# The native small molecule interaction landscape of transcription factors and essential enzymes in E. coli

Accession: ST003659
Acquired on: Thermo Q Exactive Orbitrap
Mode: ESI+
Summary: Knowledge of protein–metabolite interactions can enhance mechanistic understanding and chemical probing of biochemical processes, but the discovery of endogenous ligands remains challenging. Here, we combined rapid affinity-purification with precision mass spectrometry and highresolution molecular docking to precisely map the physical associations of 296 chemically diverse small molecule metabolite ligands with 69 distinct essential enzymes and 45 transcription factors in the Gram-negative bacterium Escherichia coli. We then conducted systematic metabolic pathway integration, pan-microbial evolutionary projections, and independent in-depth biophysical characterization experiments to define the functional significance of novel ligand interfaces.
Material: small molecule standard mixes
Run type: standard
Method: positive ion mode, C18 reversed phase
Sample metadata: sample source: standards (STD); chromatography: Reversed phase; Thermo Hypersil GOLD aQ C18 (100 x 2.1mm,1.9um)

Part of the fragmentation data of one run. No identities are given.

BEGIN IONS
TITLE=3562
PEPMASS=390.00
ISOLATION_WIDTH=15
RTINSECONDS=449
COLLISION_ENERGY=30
57.0707 244
69.0706 150
71.0862 180
81.0704 173
93.0371 283
95.0860 153
107.0525 411
109.1015 140
149.0233 999
167.0341 161
167.0553 419
169.0346 228
383.3344 239
385.3317 270
END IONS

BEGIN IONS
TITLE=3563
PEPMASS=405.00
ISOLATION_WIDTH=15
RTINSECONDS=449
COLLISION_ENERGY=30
57.0707 203
69.0705 169
71.0863 148
75.0266 165
77.0423 152
91.0579 196
93.0370 408
95.0860 160
107.0525 926
117.0733 189
167.0551 205
399.3476 999
400.3501 404
401.3477 163
END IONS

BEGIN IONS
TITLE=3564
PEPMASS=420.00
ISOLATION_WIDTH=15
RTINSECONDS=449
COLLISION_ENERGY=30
57.0706 863
69.0706 317
71.0862 992
81.0704 293
85.1017 671
93.0371 562
95.0859 411
107.0525 760
109.1015 328
119.0856 999
123.1170 251
149.0231 806
167.0553 349
413.2674 280
END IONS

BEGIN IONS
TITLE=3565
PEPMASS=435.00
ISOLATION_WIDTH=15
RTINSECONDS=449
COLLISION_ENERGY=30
57.0706 762
69.0705 919
71.0862 623
80.9484 603
81.0704 788
83.0862 578
89.0602 849
90.9770 689
93.0369 845
95.0860 999
107.0525 792
109.1014 807
167.0553 594
239.1491 792
END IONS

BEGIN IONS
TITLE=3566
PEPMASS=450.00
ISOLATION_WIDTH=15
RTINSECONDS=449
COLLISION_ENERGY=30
57.0707 319
69.0705 224
71.0862 321
81.0704 267
89.0602 215
91.0581 214
93.0369 216
95.0859 325
109.1014 253
149.0232 569
428.1335 999
429.1366 240
445.1600 691
446.1638 221
END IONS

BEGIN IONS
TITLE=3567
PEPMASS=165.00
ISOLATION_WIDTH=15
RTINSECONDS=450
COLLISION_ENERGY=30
81.0704 294
89.0714 290
107.0857 300
109.0650 447
120.0808 424
123.0805 360
132.9586 404
149.0231 442
153.0780 345
157.0177 307
158.0167 313
158.6001 999
163.0387 507
163.1114 744
END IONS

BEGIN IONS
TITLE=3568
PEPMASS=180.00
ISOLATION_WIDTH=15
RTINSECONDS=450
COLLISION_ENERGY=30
81.0704 187
93.0702 164
95.0859 258
105.0338 163
107.0856 153
116.9663 358
121.1011 216
123.0805 335
130.9817 287
132.9588 225
144.9973 168
149.0232 285
159.0130 999
163.9771 170
END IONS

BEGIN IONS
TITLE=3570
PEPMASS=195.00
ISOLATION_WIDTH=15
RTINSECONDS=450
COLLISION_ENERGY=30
57.0706 568
69.0705 832
74.0970 999
81.0703 563
83.0860 476
89.0601 455
95.0858 701
107.0857 506
109.1013 483
121.1013 543
139.1115 575
156.9982 468
187.0085 937
195.1740 456
END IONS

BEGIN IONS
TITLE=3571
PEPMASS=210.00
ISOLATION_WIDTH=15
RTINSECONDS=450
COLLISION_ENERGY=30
57.0706 230
69.0705 170
81.0704 193
95.0496 213
95.0859 236
109.1014 169
141.0003 285
149.0231 386
160.9168 232
171.0136 269
186.9686 345
201.0242 359
202.9635 999
209.1533 213
END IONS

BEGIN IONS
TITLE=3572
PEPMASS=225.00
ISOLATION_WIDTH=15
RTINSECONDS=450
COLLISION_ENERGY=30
57.0706 449
69.0705 424
81.0704 440
90.9771 999
93.0703 425
95.0494 423
95.0859 532
109.1014 390
121.1012 380
141.0004 375
185.0294 452
215.0400 543
224.1275 513
225.0423 557
END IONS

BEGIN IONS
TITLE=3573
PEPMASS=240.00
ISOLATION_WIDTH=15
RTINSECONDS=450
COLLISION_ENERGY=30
57.0706 316
69.0705 148
81.0704 168
83.0861 120
91.0581 171
93.0370 115
95.0859 182
109.1014 137
223.0632 239
235.1688 142
237.0789 999
237.1471 125
238.0796 221
239.0731 99
END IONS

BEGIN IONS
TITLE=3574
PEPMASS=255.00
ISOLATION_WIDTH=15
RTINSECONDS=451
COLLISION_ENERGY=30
57.0706 999
67.0549 427
69.0705 653
71.0861 454
81.0704 589
83.0861 468
95.0859 772
98.9845 442
109.1014 602
149.0230 422
209.1169 586
249.1845 970
251.1271 423
255.0641 722
END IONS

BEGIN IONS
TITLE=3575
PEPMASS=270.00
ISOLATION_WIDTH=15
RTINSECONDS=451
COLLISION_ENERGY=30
55.0550 282
57.0706 999
67.0549 287
69.0705 482
71.0861 559
81.0704 543
83.0861 421
85.1017 259
88.0763 305
95.0859 637
97.1015 284
109.1014 443
182.0964 685
218.8682 465
END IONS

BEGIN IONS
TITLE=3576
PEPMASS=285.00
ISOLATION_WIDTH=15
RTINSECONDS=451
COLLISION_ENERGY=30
55.0550 384
57.0706 742
69.0706 731
71.0862 374
81.0704 621
83.0860 458
95.0859 718
97.1016 363
109.1014 471
149.0232 819
218.8681 340
282.2780 734
283.2593 513
284.2945 999
END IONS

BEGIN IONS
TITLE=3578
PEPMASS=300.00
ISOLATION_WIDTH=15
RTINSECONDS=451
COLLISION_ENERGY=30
57.0707 999
67.0550 529
69.0706 725
71.0862 542
81.0704 733
83.0859 522
93.0371 542
93.0704 428
95.0858 914
97.1018 428
109.1014 639
149.0229 460
218.8683 498
299.0620 660
END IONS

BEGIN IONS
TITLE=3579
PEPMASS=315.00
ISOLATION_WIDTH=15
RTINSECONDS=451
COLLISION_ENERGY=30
57.0706 133
59.0319 196
61.0111 206
69.0705 108
73.0474 168
75.0266 323
77.0423 808
79.0215 261
83.0860 104
91.0578 813
93.0370 999
97.1015 101
105.0733 249
313.2733 103
END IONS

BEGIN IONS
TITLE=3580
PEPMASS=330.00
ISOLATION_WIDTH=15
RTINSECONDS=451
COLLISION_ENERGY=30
75.0267 419
93.0370 890
209.1196 75
239.1539 999
240.1580 145
253.1692 133
315.1856 190
316.1927 456
317.1954 110
325.2914 368
326.2963 83
328.3381 91
329.2008 98
330.2071 130
END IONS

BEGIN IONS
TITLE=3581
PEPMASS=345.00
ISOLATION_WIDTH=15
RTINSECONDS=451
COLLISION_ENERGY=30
59.0320 219
61.0111 200
73.0475 213
75.0267 425
77.0423 510
79.0216 115
91.0578 662
93.0370 781
97.1016 116
105.0733 324
119.0889 111
329.3230 999
330.3256 273
343.3388 122
END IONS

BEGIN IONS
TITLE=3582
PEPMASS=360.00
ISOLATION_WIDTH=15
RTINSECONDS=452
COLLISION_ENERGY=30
57.0706 220
69.0706 141
71.0862 148
81.0704 165
83.0860 143
93.0370 999
95.0859 213
107.0526 129
109.1012 127
323.2758 160
341.3043 163
345.3177 275
353.2654 297
358.3675 200
END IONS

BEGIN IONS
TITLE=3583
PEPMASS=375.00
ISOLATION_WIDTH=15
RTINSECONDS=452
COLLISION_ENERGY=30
57.0706 247
69.0705 196
71.0863 195
73.0474 190
75.0266 352
77.0423 539
83.0860 195
91.0579 780
93.0370 999
95.0858 177
105.0735 206
329.3230 462
343.3388 507
357.3548 287
END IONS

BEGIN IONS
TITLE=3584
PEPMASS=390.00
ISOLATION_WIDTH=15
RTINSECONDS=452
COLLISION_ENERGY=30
57.0706 188
69.0706 135
71.0862 234
81.0704 187
93.0371 309
95.0859 168
107.0526 415
109.1014 123
149.0232 999
167.0341 152
167.0553 433
169.0347 217
383.3346 199
385.3318 277
END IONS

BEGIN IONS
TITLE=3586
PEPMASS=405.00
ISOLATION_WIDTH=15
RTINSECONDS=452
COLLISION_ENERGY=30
57.0707 180
69.0705 141
75.0267 182
77.0423 151
83.0861 155
91.0578 168
93.0370 431
95.0858 153
107.0525 999
109.1013 141
117.0731 161
399.3474 999
400.3499 348
401.3481 161
END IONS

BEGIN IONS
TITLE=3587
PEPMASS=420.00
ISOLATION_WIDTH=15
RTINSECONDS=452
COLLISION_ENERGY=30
57.0707 713
69.0705 376
71.0862 999
81.0704 258
83.0860 227
85.1017 530
93.0372 497
95.0859 319
107.0525 686
109.1014 327
119.0856 860
149.0233 648
167.0557 389
185.0293 228
END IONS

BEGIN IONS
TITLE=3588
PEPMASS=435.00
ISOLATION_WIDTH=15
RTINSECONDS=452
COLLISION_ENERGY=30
57.0707 660
69.0705 999
80.9483 507
81.0704 865
83.0862 767
89.0602 823
93.0371 752
95.0859 989
97.1012 503
107.0526 985
109.1015 984
167.0554 559
239.1487 774
428.3821 721
END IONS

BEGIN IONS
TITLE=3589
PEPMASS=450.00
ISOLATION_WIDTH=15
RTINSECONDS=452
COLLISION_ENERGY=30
57.0706 331
69.0706 235
71.0862 196
81.0704 206
83.0861 211
89.0603 155
91.0582 165
95.0858 284
109.1014 225
149.0234 421
428.1338 999
429.1375 220
445.1610 647
446.1634 230
END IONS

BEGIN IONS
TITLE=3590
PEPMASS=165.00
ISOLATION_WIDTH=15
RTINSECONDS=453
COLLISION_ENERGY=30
81.0704 359
89.0714 340
107.0857 277
109.0650 523
120.0809 425
123.0805 376
132.9585 331
149.0233 512
153.0783 354
157.0176 312
158.0168 294
158.6001 999
163.0388 516
163.1115 935
END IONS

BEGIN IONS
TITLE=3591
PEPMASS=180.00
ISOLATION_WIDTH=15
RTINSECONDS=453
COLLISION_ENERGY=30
81.0704 178
95.0859 242
107.0857 163
116.9663 377
119.9510 142
121.1013 194
123.0805 314
130.9817 275
132.9588 223
144.9974 219
149.0232 274
159.0129 999
163.9770 171
177.9563 155
END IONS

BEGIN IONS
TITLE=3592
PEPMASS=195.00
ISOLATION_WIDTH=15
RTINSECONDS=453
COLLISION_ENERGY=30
57.0706 516
69.0705 825
74.0971 819
81.0704 519
89.0602 535
95.0859 717
107.0857 457
109.1014 498
111.1171 394
121.1012 530
139.1116 566
156.9983 483
187.0086 999
195.1742 414
END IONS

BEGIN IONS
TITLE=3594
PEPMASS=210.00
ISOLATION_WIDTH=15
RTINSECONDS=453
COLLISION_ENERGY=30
57.0706 215
80.9484 158
81.0703 152
95.0494 179
95.0859 203
109.1013 192
141.0003 262
149.0233 308
158.0269 190
160.9167 245
171.0139 277
186.9688 324
201.0243 443
202.9635 999
END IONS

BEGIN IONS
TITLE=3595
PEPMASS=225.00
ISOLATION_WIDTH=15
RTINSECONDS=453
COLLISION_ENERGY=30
57.0706 592
69.0705 515
81.0704 483
90.9771 999
93.0703 396
95.0494 561
95.0859 692
109.1014 362
121.1011 350
141.0002 403
185.0295 504
215.0398 710
224.1279 594
225.0422 573
END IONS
